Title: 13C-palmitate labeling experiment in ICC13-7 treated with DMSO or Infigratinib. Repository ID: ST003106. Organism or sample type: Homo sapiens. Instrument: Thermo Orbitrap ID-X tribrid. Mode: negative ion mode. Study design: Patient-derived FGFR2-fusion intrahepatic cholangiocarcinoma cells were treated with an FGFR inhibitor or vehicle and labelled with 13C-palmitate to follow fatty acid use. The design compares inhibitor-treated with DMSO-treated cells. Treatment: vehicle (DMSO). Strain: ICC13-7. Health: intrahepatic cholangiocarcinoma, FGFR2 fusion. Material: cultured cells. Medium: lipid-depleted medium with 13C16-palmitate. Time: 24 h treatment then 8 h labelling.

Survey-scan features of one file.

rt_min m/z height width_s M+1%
6.39 132.012 2.8e6 7 3
6.40 175.043 4.5e6 14 6
6.40 132.012 2.4e6 15 4
6.42 132.012 2.7e6 14 -
6.46 89.024 1.1e7 7 -
6.46 94.981 3.9e6 30 -
6.51 132.012 2.2e6 11 -
6.54 89.024 1.3e7 7 -
6.54 175.043 4.0e6 7 5
6.55 132.013 1.7e6 6 -
6.58 89.024 1.3e7 7 -
6.58 175.043 4.2e6 7 5
6.59 132.012 1.7e6 5 -
6.61 94.981 3.3e6 14 -
6.61 124.991 2.1e6 7 -
6.65 132.012 1.7e6 7 -
6.67 175.043 4.0e6 11 0
6.73 124.991 3.1e6 11 2
6.77 89.024 2.0e7 14 -
6.77 237.091 5.5e6 12 -
6.82 175.043 3.5e6 14 2
6.82 124.991 2.4e6 5 -
6.88 124.991 2.5e6 7 -
6.92 89.024 3.0e7 7 3
6.92 238.095 5.4e6 9 7
6.92 239.087 2.8e6 9 7
6.92 475.190 1.8e6 9 -
6.96 89.024 3.2e7 7 3
6.96 218.103 1.0e7 16 -
6.96 128.035 8.8e6 7 1
6.97 128.035 2.1e6 7 6
7.00 128.035 5.2e6 7 2
7.04 89.024 3.7e7 12 -
7.04 94.981 2.8e6 9 -
7.04 128.035 2.5e6 13 3
7.05 175.043 3.9e6 9 6
7.08 89.024 3.7e7 9 3
7.12 94.981 3.2e6 25 -
7.15 89.024 3.7e7 7 3
7.15 175.043 3.8e6 9 0
7.15 187.042 2.3e6 7 7
7.19 89.024 4.1e7 9 -
7.24 187.042 4.2e6 8 7
7.27 175.043 3.8e6 9 -
7.31 89.024 4.6e7 12 -
7.35 289.102 2.5e6 9 -
7.35 94.981 2.5e6 19 -
7.36 187.042 2.0e6 7 -
7.39 187.042 1.4e7 3 6
7.39 175.043 3.1e6 7 6
7.42 89.024 4.8e7 7 4
7.42 187.042 4.9e6 7 17
7.44 175.043 3.2e6 5 -
7.50 89.024 4.8e7 7 -
7.51 187.042 4.7e6 5 4
7.54 89.024 4.9e7 7 3
7.54 175.043 3.4e6 7 2
7.58 187.042 4.7e6 9 -
7.58 175.043 3.4e6 5 2
7.62 175.043 3.5e6 7 2
7.66 89.024 4.4e7 9 -
7.67 187.042 1.9e6 5 14
7.69 89.024 4.4e7 12 -
7.71 187.042 4.8e6 14 6
7.71 175.043 3.8e6 9 -
7.81 89.024 3.6e7 10 3
7.83 175.043 4.0e6 5 0
7.85 164.072 2.7e6 7 -
7.89 89.024 2.5e7 7 0
7.89 164.072 4.3e6 7 10
7.89 175.043 4.3e6 7 6
7.89 443.187 1.9e6 28 11
7.93 89.024 2.0e7 9 0
7.93 164.072 5.3e6 7 8
8.05 89.024 1.2e7 16 -
8.05 187.042 1.0e7 9 6
8.05 186.046 2.5e6 9 -
8.06 164.072 6.6e6 14 3
8.06 175.043 4.9e6 9 7
8.13 94.981 2.4e6 19 -
8.20 164.072 3.5e6 10 1
8.29 94.981 2.5e6 43 -
8.45 175.043 5.2e6 19 -
8.45 307.112 3.7e6 19 12
8.45 228.127 3.1e6 19 14
8.45 89.024 2.6e6 15 -
8.53 130.087 1.8e7 14 7
8.54 130.087 6.8e6 10 18
8.54 175.043 6.2e6 14 6
8.60 130.087 2.2e7 14 0
8.60 162.023 1.8e6 14 6
8.62 128.035 2.1e6 9 0
8.62 162.023 1.8e6 18 6
8.68 130.087 1.9e7 13 0
8.68 175.043 7.0e6 14 5
8.68 162.023 2.4e6 18 5
8.70 130.087 3.8e6 15 2
8.76 128.035 2.2e6 14 0
8.84 130.087 1.2e7 14 8
8.84 128.035 3.3e6 9 0
8.84 134.895 2.5e6 10 -
8.91 130.087 1.7e7 14 0
8.91 175.043 5.7e6 28 0
8.91 128.035 5.5e6 14 0
8.91 287.122 4.2e6 18 7
8.91 134.895 3.3e6 14 -
8.93 130.087 4.0e6 9 0
8.99 130.087 1.5e7 18 0
8.99 128.035 8.2e6 14 7
8.99 175.043 5.3e6 26 0
9.07 128.035 1.3e7 14 5
9.08 128.035 3.0e6 6 -
9.14 128.035 2.6e7 10 2
9.23 128.035 3.4e7 9 0
9.23 134.895 3.7e6 27 1
9.23 129.039 3.4e6 13 1
9.31 128.035 6.7e7 9 0
9.31 129.039 3.0e6 9 2
9.38 128.035 9.2e6 9 1
9.44 128.035 2.6e7 14 0
9.52 128.035 1.1e7 13 0
9.60 128.035 3.8e6 10 1
9.76 237.095 1.9e6 24 -
9.85 237.091 4.8e8 29 8
9.85 475.190 1.9e7 29 15
9.85 187.072 1.7e6 6 -
9.93 187.072 5.9e6 9 7
9.93 189.079 2.9e6 9 4
9.93 96.970 2.4e6 65 -
9.94 146.046 2.3e6 9 7
9.94 134.895 2.0e6 9 -
10.00 237.091 1.5e7 14 -
10.00 134.895 6.7e6 13 -
10.00 116.072 2.4e6 14 -
10.00 136.892 2.2e6 10 6
10.16 134.895 7.4e6 14 0
10.17 116.072 2.1e6 9 5
10.23 134.895 7.9e6 14 0
10.23 114.056 2.1e6 9 4
10.31 134.895 7.2e6 9 -
10.32 134.895 4.5e6 13 -
10.32 136.892 2.3e6 18 -
10.54 96.970 6.4e6 18 -
10.54 311.099 2.0e6 18 -
10.55 173.057 1.8e7 14 0
10.55 175.063 1.4e7 13 0
10.55 134.895 8.6e6 9 0
10.55 174.060 2.0e6 17 1
10.61 173.057 2.9e7 9 0
10.61 155.046 3.1e6 14 6
10.63 173.057 1.8e7 14 0
10.63 134.895 6.9e6 13 0
10.69 134.895 4.8e6 10 0
10.69 98.967 2.3e6 27 -
10.69 146.082 1.9e6 5 5
10.70 173.057 1.0e7 17 0
10.70 134.895 4.1e6 14 1
10.70 196.075 3.2e6 14 11
10.76 196.075 5.7e6 10 6
10.76 134.895 4.0e6 14 -
10.76 101.024 1.9e6 14 4
10.78 173.057 4.8e6 13 -
10.78 134.895 3.2e6 14 -
10.84 96.970 7.0e6 23 0
10.84 134.895 5.3e6 10 -
10.84 196.075 4.9e6 13 7
10.85 134.895 1.8e6 10 -
10.92 134.895 5.6e6 9 1
10.92 180.067 1.9e6 14 9
11.00 215.033 1.0e7 23 0
11.00 96.970 6.4e6 23 -
11.07 134.895 4.5e6 9 0
11.07 98.967 2.5e6 14 1
11.15 96.970 7.2e6 19 -
11.15 253.086 6.7e6 24 7
11.23 96.970 6.9e6 24 -
11.23 134.895 3.2e6 9 -
11.23 98.967 2.7e6 19 -
11.31 134.895 2.3e6 11 -
11.39 96.970 5.9e6 25 -
11.39 134.895 1.8e6 15 -
11.47 134.895 1.8e6 20 -
11.64 96.970 5.8e6 24 0
11.72 215.033 1.6e7 28 6
11.80 292.072 1.6e7 19 7
11.80 242.080 5.8e6 19 -
11.97 128.035 3.3e6 13 4
12.11 124.007 7.9e7 5 0
12.11 134.895 4.1e6 10 1
12.11 98.967 2.7e6 18 1
12.12 124.007 3.6e7 9 0
12.12 134.895 2.5e6 10 1
12.18 124.007 2.2e7 14 0
12.18 134.895 2.9e6 14 1
12.26 96.970 3.7e6 28 -
12.26 124.007 3.3e6 14 12
12.34 145.062 3.7e7 14 0
12.34 127.051 2.9e6 14 0
12.34 146.065 2.1e6 14 5
12.35 145.062 1.4e7 9 0
12.41 145.062 3.0e7 18 0
12.41 127.051 2.2e6 14 0
12.43 145.062 8.0e6 15 0
12.50 131.046 1.8e6 13 3
12.57 131.046 5.3e6 9 1
12.72 149.056 2.4e6 10 3
12.72 128.035 2.0e6 6 14
12.74 147.049 3.3e6 17 2
12.74 149.056 2.5e6 14 3
12.80 146.046 3.3e7 13 0
12.80 214.049 2.0e7 14 5
12.80 148.052 1.3e7 14 0
12.80 147.049 4.6e6 15 0
12.80 102.056 2.0e6 17 -
12.81 146.046 2.6e7 17 0
12.81 148.052 1.0e7 22 0
12.81 147.049 3.6e6 9 0
12.81 149.056 3.5e6 9 2
12.81 128.035 2.8e6 9 10
12.87 214.049 1.4e7 14 0
12.89 149.056 1.8e6 18 -
12.96 146.046 6.9e6 14 0
13.03 146.046 5.2e6 17 0
13.18 78.959 2.6e6 18 -
13.25 96.970 6.8e6 18 -
13.25 244.059 4.3e6 37 5
13.25 132.030 3.5e6 14 1
13.27 132.030 3.1e6 9 1
13.33 96.970 6.2e6 18 -
13.33 78.959 2.8e6 18 -
13.35 132.030 2.5e6 9 6
13.41 78.959 2.5e6 14 -
13.41 94.981 1.7e6 32 -
13.48 96.970 5.7e6 18 -
13.48 606.074 2.2e6 18 21
13.50 117.019 6.9e6 13 8
13.56 117.019 7.3e6 9 8
13.57 117.019 5.4e6 9 14
13.63 78.959 7.2e6 18 -
13.63 96.970 5.5e6 23 -
13.71 78.959 6.0e6 23 -
13.71 94.981 1.8e6 19 -
13.73 145.014 6.4e6 9 0
13.73 179.056 2.9e6 9 6
13.73 147.021 2.5e6 9 0
13.87 96.970 4.7e6 24 -
13.87 179.056 2.9e6 14 0
13.87 78.959 2.8e6 15 -
13.95 94.981 1.9e6 20 -
14.04 96.970 2.4e6 15 -
14.12 94.981 2.0e6 15 -
14.20 94.981 1.9e6 15 -
14.30 133.014 1.8e6 6 1
14.36 133.014 3.0e6 14 1
14.38 133.014 2.2e6 15 1
14.44 133.014 2.5e6 14 1
14.44 94.981 1.9e6 19 -
14.68 94.981 2.0e6 15 -
14.85 94.981 1.9e6 20 0
15.01 94.981 1.9e6 26 -
15.20 94.981 1.8e6 8 -
15.29 94.981 1.8e6 11 -
15.38 305.069 5.2e6 15 29
15.38 611.144 3.9e6 13 28
15.38 306.072 2.6e6 15 35
15.38 613.151 2.0e6 13 42
15.42 94.981 1.7e6 18 -
15.50 194.927 2.6e6 6 -
15.54 96.960 2.6e7 7 0
15.54 194.927 3.8e6 10 0
15.63 96.960 2.2e7 10 -
15.72 96.960 5.5e6 8 -
16.54 94.981 1.7e6 7 -
16.58 94.981 1.7e6 19 -
16.62 94.981 1.7e6 7 0
16.86 94.981 1.7e6 12 0
16.90 94.981 1.8e6 19 0
16.98 94.981 1.8e6 10 -
17.07 94.981 1.8e6 10 -
17.16 94.981 1.8e6 13 -
17.29 94.981 1.8e6 14 0
17.38 94.981 1.8e6 14 0
17.52 94.981 1.8e6 11 -
17.66 94.981 1.7e6 11 -
17.79 94.981 1.8e6 11 -
18.06 94.981 1.7e6 11 -
18.20 94.981 1.8e6 16 -
18.33 94.981 1.8e6 8 -
18.42 173.104 2.3e6 8 0
18.50 94.981 1.8e6 7 -
18.52 173.104 2.5e6 15 4
18.62 94.981 1.9e6 10 -
18.71 94.981 1.8e6 10 -
18.79 94.981 1.8e6 13 -
18.81 173.104 1.8e6 10 -
18.92 94.981 1.8e6 13 -
19.05 94.981 1.8e6 13 -
19.18 94.981 1.7e6 8 -
19.37 94.981 1.8e6 8 -
19.41 94.981 1.8e6 8 0
19.59 94.981 1.8e6 8 -
19.68 94.981 1.8e6 11 -
19.77 94.981 1.8e6 19 -
19.86 94.981 1.9e6 11 -
20.05 94.981 1.8e6 11 -
20.09 94.981 1.8e6 13 -
20.13 94.981 1.8e6 11 -
20.27 94.981 1.9e6 11 -
20.36 94.981 1.8e6 11 -
20.41 94.981 1.8e6 11 -
20.45 94.981 1.8e6 8 -
20.59 94.981 1.8e6 21 -
20.63 100.986 2.8e6 7 -
20.67 100.986 4.5e6 8 -
20.67 188.939 3.3e6 3 -
20.67 162.960 3.2e6 6 -
20.67 122.968 1.8e6 8 1
20.72 188.939 5.3e6 8 -
20.72 162.960 5.1e6 6 0
20.72 166.957 3.0e6 8 -
20.72 122.968 2.6e6 6 -
20.76 100.986 7.3e6 8 1
20.76 162.960 6.9e6 8 0
20.76 166.957 3.5e6 8 -
20.76 144.975 3.3e6 8 0
20.76 400.868 3.3e6 10 -
20.76 122.968 3.2e6 8 -
20.80 162.960 7.1e6 7 0
20.80 144.975 3.8e6 7 0
20.80 122.968 3.0e6 7 -
20.81 122.967 1.8e6 3 2
20.84 228.932 8.5e6 12 -
20.84 188.939 7.6e6 10 2
20.84 162.960 7.5e6 7 0
20.84 144.975 4.6e6 7 -
20.84 166.957 3.8e6 7 -
20.84 122.967 3.3e6 10 1
20.85 122.967 1.8e6 7 2
20.88 100.986 8.6e6 7 1
20.88 188.939 7.8e6 5 -
20.88 162.960 7.7e6 7 0
20.88 144.975 5.1e6 7 -
20.88 400.868 3.9e6 7 -
20.88 334.896 3.6e6 12 -
20.88 122.968 3.1e6 7 1
20.90 166.957 4.0e6 10 -
20.90 122.967 1.9e6 5 1
20.92 100.986 8.2e6 5 1
20.96 100.986 7.5e6 7 -
20.96 188.939 7.1e6 6 -
20.96 162.960 6.1e6 7 1
20.96 144.975 4.7e6 7 -
21.00 100.986 8.5e6 7 0
21.00 162.960 6.4e6 7 1
21.00 144.975 5.4e6 7 -
21.00 166.957 3.9e6 7 -
21.02 122.968 3.2e6 5 -
21.04 100.986 8.8e6 5 0
21.05 144.975 5.6e6 5 2
21.05 122.967 1.9e6 5 -
21.09 188.939 7.1e6 9 2
21.09 162.960 6.3e6 7 -
21.09 166.957 4.0e6 9 -
21.09 122.968 3.2e6 5 1
21.09 100.986 1.9e6 5 -
21.13 122.967 1.8e6 7 2
21.16 100.986 9.5e6 5 1
21.16 188.939 6.4e6 7 2
21.16 144.975 6.2e6 5 -
21.16 122.968 3.3e6 7 1
21.17 122.967 3.3e6 5 -
21.17 166.957 2.2e6 5 -
21.20 100.986 9.7e6 5 1
21.20 166.957 3.9e6 7 -
21.20 122.968 3.4e6 7 -
21.21 122.967 1.9e6 7 -
21.24 100.986 1.0e7 7 -
21.25 188.939 6.7e6 14 -
21.25 144.975 6.4e6 9 0
21.25 162.960 6.2e6 5 -
21.25 166.957 3.9e6 7 0
21.25 122.968 3.5e6 5 -
21.25 100.986 2.7e6 8 -
21.29 122.967 2.0e6 7 1
21.31 100.986 1.0e7 5 -
21.31 122.968 3.1e6 5 0
21.33 162.960 5.6e6 5 0
21.33 122.967 3.4e6 9 0
21.33 100.986 2.6e6 5 -
21.35 100.986 9.7e6 5 1
21.35 144.975 6.0e6 7 2
21.35 166.957 4.0e6 7 -
21.36 122.967 2.3e6 8 0
21.39 144.975 6.2e6 5 2
21.39 162.960 5.9e6 5 -
21.39 122.968 3.1e6 7 0
21.40 100.986 2.4e6 5 3
21.40 144.975 1.7e6 5 6
21.43 144.975 6.3e6 7 2
21.44 100.986 1.0e7 5 0
